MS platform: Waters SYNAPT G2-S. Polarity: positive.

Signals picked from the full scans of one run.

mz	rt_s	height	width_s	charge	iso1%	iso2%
167.033	91	1.0e3	12	-	-	-
195.912	91	8.6e2	28	-	-	-
144.993	91	6.9e2	43	-	-	-
359.036	91	5.7e2	43	-	-	-
116.951	91	2.4e2	23	-	-	-
155.082	94	1.7e3	15	-	-	-
253.072	94	8.1e2	12	-	-	-
321.083	94	6.7e2	12	-	-	-
187.059	99	1.8e3	12	-	-	-
169.062	99	1.4e3	25	-	-	-
191.082	102	1.2e3	29	-	-	-
226.070	102	1.1e3	17	-	-	-
137.988	102	7.9e2	51	-	-	-
366.176	107	1.7e3	21	-	-	-
279.094	107	1.6e3	59	-	-	-
161.072	107	1.5e3	28	-	-	-
169.072	107	1.4e3	17	-	-	-
197.044	107	1.4e3	20	-	-	-
200.129	107	1.1e3	20	-	-	-
162.092	111	1.5e3	34	-	-	-
140.071	111	1.4e3	45	-	-	-
200.071	111	1.3e3	49	-	-	-
111.045	111	1.2e3	37	-	-	-
220.062	115	1.7e3	33	-	-	-
413.106	115	1.7e3	24	-	-	-
239.139	115	1.2e3	49	-	-	-
168.066	115	1.2e3	20	-	-	-
316.084	115	1.1e3	29	-	-	-
243.084	119	1.8e3	29	-	-	-
282.133	119	1.8e3	49	-	-	-
230.081	119	1.6e3	29	-	-	-
183.065	119	1.3e3	34	-	-	-
250.143	119	1.3e3	24	-	-	-
268.118	119	1.3e3	44	-	-	-
218.117	123	1.8e3	25	-	-	-
288.123	123	1.7e3	49	-	-	-
208.134	123	1.7e3	29	-	-	-
169.134	123	1.7e3	29	-	-	-
181.050	123	1.6e3	33	-	-	-
238.144	123	1.2e3	45	-	-	-
272.128	123	1.0e3	36	-	-	-
285.130	127	1.8e3	54	-	-	-
276.124	127	1.8e3	44	-	-	-
269.100	127	1.7e3	29	-	-	-
248.129	127	1.7e3	29	-	-	-
277.068	127	1.7e3	25	-	-	-
181.086	127	1.6e3	45	-	-	-
425.143	127	1.3e3	32	-	-	-
161.096	131	1.7e3	50	-	-	-
313.125	131	1.3e3	29	-	-	-
279.092	136	1.5e3	57	-	-	-
211.132	139	1.8e3	33	-	-	-
242.080	139	1.8e3	12	-	-	-
313.161	139	1.0e3	37	-	-	-
443.152	139	9.2e2	29	-	-	-
283.151	144	1.7e3	29	-	-	-
261.074	144	1.6e3	40	-	-	-
233.080	144	1.4e3	37	-	-	-
297.130	144	1.4e3	53	-	-	-
139.076	144	1.4e3	52	-	-	-
279.122	144	1.4e3	25	-	-	-
260.129	144	1.2e3	49	-	-	-
224.094	144	1.2e3	33	-	-	-
299.146	144	1.1e3	29	-	-	-
280.119	148	1.7e3	53	-	-	-
189.091	148	1.5e3	86	-	-	-
291.120	148	1.5e3	29	-	-	-
299.091	148	1.4e3	25	-	-	-
121.102	148	1.3e3	70	-	-	-
325.131	148	1.2e3	49	-	-	-
187.112	151	1.1e3	33	-	-	-
301.072	151	9.2e2	37	-	-	-
245.119	151	7.5e2	24	-	-	-
145.102	156	1.3e3	73	-	-	-
259.096	156	9.8e2	48	-	-	-
175.076	156	9.0e2	53	-	-	-
109.102	156	7.6e2	57	-	-	-
173.079	156	7.1e2	15	-	-	-
173.133	160	1.2e3	61	-	-	-
332.118	160	8.8e2	49	-	-	-
131.086	164	1.5e3	70	-	-	-
195.065	164	1.5e3	41	-	-	-
151.112	164	1.1e3	53	-	-	-
173.097	164	1.0e3	48	-	-	-
195.101	168	6.8e2	50	-	-	-
201.125	173	1.6e3	41	-	-	-
145.065	173	1.5e3	20	-	-	-
189.128	173	1.2e3	77	-	-	-
275.091	173	9.8e2	45	-	-	-
161.133	173	7.6e2	65	-	-	-
471.185	173	3.9e2	36	-	-	-
113.987	176	1.6e3	20	-	-	-
291.157	176	1.0e3	20	-	-	-
319.131	176	9.4e2	20	-	-	-
217.085	176	7.3e2	23	-	-	-
359.131	176	7.2e2	33	-	-	-
141.071	176	5.4e2	60	-	-	-
355.136	176	5.1e2	32	-	-	-
246.115	176	5.1e2	28	-	-	-
201.956	176	5.0e2	121	-	-	-
381.116	176	4.6e2	35	-	-	-
294.170	180	1.7e3	17	-	-	-
157.101	180	9.3e2	28	-	-	-
307.152	180	9.0e2	28	-	-	-
217.122	180	8.4e2	76	-	-	-
297.166	180	7.7e2	23	-	-	-
331.116	180	6.9e2	48	-	-	-
199.112	180	6.0e2	48	-	-	-
423.164	180	5.6e2	52	-	-	-
354.133	180	5.1e2	43	-	-	-
283.112	180	4.6e2	45	-	-	-
339.140	180	4.6e2	52	-	-	-
399.166	184	1.7e3	28	-	-	-
272.090	184	1.4e3	37	-	-	-
315.123	188	1.0e3	25	-	-	-
279.158	188	9.0e2	23	-	-	-
275.126	188	8.4e2	43	-	-	-
289.102	188	8.0e2	28	-	-	-
143.086	188	5.8e2	36	-	-	-
256.097	188	4.5e2	32	-	-	-
229.085	193	1.7e3	16	-	-	-
279.119	193	5.9e2	32	-	-	-
301.107	193	5.2e2	36	-	-	-
169.123	196	1.5e3	33	-	-	-
367.135	196	1.4e3	23	-	-	-
301.078	196	1.2e3	23	-	-	-
251.163	196	1.0e3	25	-	-	-
293.100	196	9.8e2	60	-	-	-
237.148	196	8.8e2	20	-	-	-
243.101	196	8.1e2	33	-	-	-
277.141	196	7.9e2	25	-	-	-
123.117	196	6.9e2	36	-	-	-
300.124	196	3.2e2	25	-	-	-
473.200	201	1.4e3	25	-	-	-
232.099	201	1.2e3	28	-	-	-
207.112	201	7.1e2	88	-	-	-
234.111	201	5.5e2	33	-	-	-
221.153	201	4.1e2	101	-	-	-
253.142	204	1.4e3	68	-	-	-
239.127	204	1.4e3	35	-	-	-
159.117	204	1.3e3	48	-	-	-
429.185	204	1.2e3	20	-	-	-
136.049	204	8.9e2	40	-	-	-
314.100	204	2.5e2	33	-	-	-
117.071	208	1.6e3	15	-	-	-
288.126	208	1.2e3	15	-	-	-
125.097	208	1.1e3	16	-	-	-
297.074	208	8.6e2	33	-	-	-
231.137	208	5.3e2	28	-	-	-
102.014	208	4.4e2	89	-	-	-
203.144	208	3.1e2	56	-	-	-
309.167	213	1.1e3	56	-	-	-
271.097	213	7.5e2	31	-	-	-
225.124	213	5.7e2	44	-	-	-
116.952	213	3.0e2	32	-	-	-
365.120	216	1.2e3	45	-	-	-
401.141	216	1.1e3	25	-	-	-
261.111	216	1.0e3	76	-	-	-
267.157	216	7.7e2	52	-	-	-
394.199	216	7.3e2	25	-	-	-
187.126	216	5.2e2	32	-	-	-
116.976	216	4.0e2	100	-	-	-
206.083	216	2.8e2	44	-	-	-
203.107	221	4.2e2	36	-	-	-
117.960	221	3.4e2	16	-	-	-
181.933	221	3.1e2	36	-	-	-
245.080	224	1.4e3	32	-	-	-
273.076	224	1.0e3	15	-	-	-
191.941	224	8.0e2	16	-	-	-
201.164	224	6.0e2	25	-	-	-
219.174	224	5.1e2	60	-	-	-
210.114	224	3.5e2	33	-	-	-
215.107	229	7.6e2	23	-	-	-
271.152	229	7.2e2	64	-	-	-
209.154	229	6.7e2	32	-	-	-
335.148	229	3.6e2	20	-	-	-
155.072	232	1.6e3	28	-	-	-
247.131	232	1.3e3	36	-	-	-
423.127	232	1.1e3	36	-	-	-
397.149	232	5.7e2	15	-	-	-
203.069	236	1.4e3	20	-	-	-
181.087	236	1.3e3	20	-	-	-
405.118	236	8.7e2	20	-	-	-
287.103	236	6.3e2	44	-	-	-
313.108	236	3.2e2	40	-	-	-
231.101	241	1.6e3	20	-	-	-
311.146	241	1.5e3	40	-	-	-
391.134	241	1.4e3	16	-	-	-
177.128	241	1.4e3	20	-	-	-
301.119	241	1.3e3	16	-	-	-
189.091	241	1.2e3	36	-	-	-
303.170	241	1.1e3	36	-	-	-
229.084	241	1.0e3	28	-	-	-
323.165	241	7.5e2	44	-	-	-
141.069	241	7.5e2	20	-	-	-
263.127	241	7.4e2	33	-	-	-
293.172	241	5.5e2	53	-	-	-
245.116	241	4.7e2	64	-	-	-
217.087	241	4.4e2	40	-	-	-
331.976	241	4.2e2	16	-	-	-
207.138	241	4.0e2	59	-	-	-
222.964	241	3.6e2	16	-	-	-
233.077	244	1.7e3	16	-	-	-
326.196	244	1.7e3	13	-	-	-
287.088	244	1.1e3	40	-	-	-
277.142	244	6.0e2	64	-	-	-
281.099	249	1.8e3	20	-	-	-
277.179	249	1.1e3	63	-	-	-
182.058	249	9.2e2	28	-	-	-
235.097	249	5.3e2	40	-	-	-
282.222	249	3.0e2	73	-	-	-
167.057	249	3.0e2	43	-	-	-
117.960	249	3.0e2	104	-	-	-
457.202	252	7.0e2	12	-	-	-
255.120	252	2.8e2	25	-	-	-
215.127	257	1.0e3	36	-	-	-
146.061	257	8.3e2	28	-	-	-
167.107	257	6.3e2	48	-	-	-
283.114	257	2.9e2	36	-	-	-
251.162	260	7.9e2	31	-	-	-
317.134	260	4.3e2	28	-	-	-
229.156	260	4.0e2	101	-	-	-
183.114	260	2.4e2	28	-	-	-
243.061	264	1.2e3	23	-	-	-
203.070	264	1.0e3	48	-	-	-
301.161	264	6.0e2	51	-	-	-
339.178	264	3.8e2	59	-	-	-
353.158	264	3.2e2	36	-	-	-
245.100	264	2.5e2	56	-	-	-
175.112	269	1.2e3	25	-	-	-
180.102	269	1.2e3	20	-	-	-
307.153	269	3.3e2	36	-	-	-
343.133	269	2.5e2	28	-	-	-
285.110	269	2.2e2	23	-	-	-
257.081	269	2.1e2	31	-	-	-
116.952	272	4.7e2	40	-	-	-
141.071	277	1.8e3	20	-	-	-
287.203	277	1.8e3	28	-	-	-
235.133	277	1.5e3	20	-	-	-
159.117	277	1.4e3	16	-	-	-
205.123	277	1.4e3	23	-	-	-
153.069	277	1.3e3	23	-	-	-
177.091	277	1.2e3	16	-	-	-
171.118	277	1.2e3	20	-	-	-
275.126	277	1.2e3	31	-	-	-
117.071	277	1.1e3	21	-	-	-
129.071	277	1.1e3	16	-	-	-
121.102	277	1.1e3	21	-	-	-
109.101	277	1.0e3	20	-	-	-
151.075	277	8.6e2	12	-	-	-
217.123	277	8.1e2	21	-	-	-
387.160	277	6.3e2	28	-	-	-
123.117	277	4.5e2	21	-	-	-
193.133	277	4.0e2	16	-	-	-
251.125	280	1.5e3	20	-	-	-
235.169	280	1.3e3	44	-	-	-
253.181	280	5.8e2	36	-	-	-
101.940	280	3.4e2	64	-	-	-
279.121	280	3.4e2	36	-	-	-
126.972	285	1.2e3	84	-	-	-
229.086	285	1.2e3	15	-	-	-
130.967	285	8.6e2	128	-	-	-
236.939	285	8.3e2	127	-	-	-
231.099	285	7.5e2	33	-	-	-
142.967	285	6.6e2	104	-	-	-
233.153	285	5.1e2	48	-	-	-
131.951	285	4.9e2	171	-	-	-
150.915	285	2.1e2	36	-	-	-
174.129	285	1.8e2	36	-	-	-
193.050	288	1.6e3	12	-	-	-
125.987	288	1.2e3	132	-	-	-
158.962	288	8.9e2	77	-	-	-
136.932	288	8.6e2	52	-	-	-
223.064	288	4.6e2	23	-	-	-
385.147	288	4.5e2	20	-	-	-
124.957	288	4.4e2	84	-	-	-
323.182	288	2.1e2	33	-	-	-
289.147	292	1.4e3	23	-	-	-
141.959	292	1.1e3	112	-	-	-
247.099	292	9.2e2	15	-	-	-
151.923	292	8.4e2	87	-	-	-
191.941	292	6.8e2	92	-	-	-
192.949	292	5.3e2	72	-	-	-
207.066	292	5.2e2	56	-	-	-
193.917	292	3.7e2	64	-	-	-
120.082	292	2.7e2	36	-	-	-
112.967	292	2.3e2	31	-	-	-
159.081	292	1.8e2	33	-	-	-
289.104	297	1.3e3	16	-	-	-
275.162	297	1.1e3	20	-	-	-
245.117	297	9.4e2	23	-	-	-
263.127	297	7.6e2	28	-	-	-
199.022	297	4.0e2	20	-	-	-
327.166	297	3.3e2	28	-	-	-
121.102	300	8.1e2	23	-	-	-
476.250	300	5.5e2	51	-	-	-
179.066	300	4.3e2	99	-	-	-
214.918	300	3.4e2	95	-	-	-
295.151	305	1.2e3	21	-	-	-
345.179	305	1.1e3	33	-	-	-
167.918	305	9.0e2	72	-	-	-
117.935	305	8.7e2	76	-	-	-
208.944	305	8.5e2	80	-	-	-
112.957	305	8.2e2	116	-	-	-
263.091	305	6.3e2	20	-	-	-
168.102	305	5.4e2	33	-	-	-
156.043	305	4.3e2	96	-	-	-
282.222	305	3.9e2	56	-	-	-
213.111	305	3.8e2	20	-	-	-
108.082	305	3.8e2	28	-	-	-
166.959	305	3.4e2	60	-	-	-
184.886	305	3.2e2	64	-	-	-
383.129	305	2.2e2	44	-	-	-
138.055	305	1.9e2	31	-	-	-
268.910	308	1.6e3	44	-	-	-
245.894	308	1.1e3	36	-	-	-
219.102	308	9.6e2	24	-	-	-
218.928	308	9.2e2	64	-	-	-
250.900	308	5.6e2	36	-	-	-
223.907	308	4.3e2	76	-	-	-
181.933	308	4.2e2	88	-	-	-
196.913	308	4.1e2	52	-	-	-
220.112	308	3.7e2	92	-	-	-
193.133	308	3.0e2	31	-	-	-
111.969	308	3.0e2	77	-	-	-
232.097	308	2.9e2	24	-	-	-
309.937	308	2.8e2	31	-	-	-
145.930	308	2.7e2	15	-	-	-
307.860	308	2.6e2	52	-	-	-
243.102	308	2.5e2	44	-	-	-
156.890	308	2.0e2	56	-	-	-
187.149	308	1.8e2	36	-	-	-
149.024	313	1.7e3	23	-	-	-
149.059	313	6.8e2	16	-	-	-
295.188	313	4.7e2	20	-	-	-
121.030	313	4.6e2	28	-	-	-
306.186	313	4.2e2	23	-	-	-
371.226	313	2.4e2	33	-	-	-
103.956	316	3.0e2	143	-	-	-
331.210	320	1.5e3	23	1	19	-
239.059	320	1.4e3	31	-	-	-
245.077	320	1.0e3	36	-	-	-
316.213	320	5.2e2	36	-	-	-
114.972	320	5.0e2	140	-	-	-
299.091	320	3.7e2	48	-	-	-
179.917	320	3.4e2	77	-	-	-
159.957	324	1.3e3	76	-	-	-
425.143	324	7.5e2	36	-	-	-
175.075	324	6.8e2	20	-	-	-
141.069	324	3.3e2	23	-	-	-
201.887	324	2.2e2	24	-	-	-
237.933	328	6.3e2	44	-	-	-
346.259	328	4.0e2	33	-	-	-
301.140	328	2.8e2	52	-	-	-
297.113	333	1.7e3	33	-	-	-
209.940	333	1.0e3	48	-	-	-
217.083	333	9.2e2	16	-	-	-
133.065	333	6.6e2	31	-	-	-
343.132	336	6.8e2	44	-	-	-
130.050	341	1.6e3	20	-	-	-
110.009	341	4.9e2	56	-	-	-
117.071	344	9.7e2	89	-	-	-
221.117	348	1.8e3	20	-	-	-
239.091	348	1.0e3	40	-	-	-
486.233	348	7.1e2	16	-	-	-
414.270	348	4.6e2	77	-	-	-
365.193	352	1.1e3	89	-	-	-
287.099	352	8.4e2	20	-	-	-
173.133	356	1.7e3	86	-	-	-
205.123	356	1.3e3	20	-	-	-
265.108	356	1.2e3	24	-	-	-
231.137	356	1.2e3	20	-	-	-
207.110	356	1.0e3	57	-	-	-
205.086	356	8.6e2	57	-	-	-
393.152	356	6.8e2	28	-	-	-
275.092	356	4.9e2	28	-	-	-
209.116	361	1.7e3	45	-	-	-
225.109	361	1.7e3	17	-	-	-
431.187	361	1.0e3	32	-	-	-
203.071	361	7.2e2	62	-	-	-
168.102	361	5.7e2	40	-	-	-
261.132	361	4.2e2	53	-	-	-
263.091	364	1.4e3	32	-	-	-
236.168	364	7.8e2	62	-	-	-
273.167	364	5.8e2	65	-	-	-
250.112	364	4.5e2	32	-	-	-
179.070	369	1.5e3	28	-	-	-
235.095	369	1.2e3	24	-	-	-
115.055	369	9.4e2	69	-	-	-
324.182	369	9.1e2	17	-	-	-
409.147	369	6.7e2	20	-	-	-
219.138	373	1.7e3	70	-	-	-
179.107	373	1.6e3	20	-	-	-
191.144	373	1.4e3	12	-	-	-
187.148	373	1.4e3	33	-	-	-
301.106	373	1.3e3	61	-	-	-
365.121	373	8.4e2	32	-	-	-
121.065	373	6.3e2	109	-	-	-
335.161	373	5.4e2	29	-	-	-
259.094	376	1.8e3	24	-	-	-
